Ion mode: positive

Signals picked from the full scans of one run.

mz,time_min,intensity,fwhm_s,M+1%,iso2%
112.964,2.36,1.1e1,21,-,-
144.971,2.38,1.2e1,14,-,-
179.004,2.40,1.3e1,11,-,-
155.018,2.41,8.1e0,6,-,-
111.025,2.41,8.1e0,10,-,-
110.986,2.43,1.1e1,23,-,-
183.976,2.45,5.1e0,13,-,-
153.973,2.47,9.1e0,5,-,-
114.967,2.48,1.9e1,5,-,-
281.070,2.52,1.4e1,6,-,-
130.059,2.52,1.0e1,8,-,-
185.937,2.52,6.1e0,11,-,-
298.106,2.53,5.1e0,13,-,-
145.064,2.55,7.0e0,10,-,-
298.872,2.60,1.2e1,15,-,-
130.976,2.64,1.6e1,21,-,-
146.964,2.64,8.1e0,22,-,-
111.028,2.67,9.1e0,6,-,-
116.972,2.69,8.1e0,11,-,-
108.970,2.70,1.5e1,21,-,-
281.073,2.72,1.8e1,8,-,-
182.973,2.72,1.7e1,10,-,-
100.965,2.72,1.4e1,6,-,-
183.974,2.72,1.3e1,11,-,-
313.927,2.72,1.0e1,17,-,-
302.877,2.74,1.3e1,8,-,-
124.967,2.74,1.0e1,27,-,-
125.972,2.75,1.9e1,19,-,-
103.972,2.75,7.7e0,16,-,-
108.966,2.79,1.4e1,6,-,-
112.962,2.79,1.2e1,14,-,-
158.014,2.79,1.2e1,11,-,-
142.001,2.79,9.7e0,9,-,-
161.978,2.81,8.7e0,19,-,-
211.453,2.81,6.1e0,11,-,-
380.866,2.84,1.1e1,17,-,-
236.957,2.84,8.7e0,9,-,-
294.889,2.84,5.1e0,12,-,-
126.973,2.86,1.2e1,16,-,-
144.975,2.86,1.0e1,15,-,-
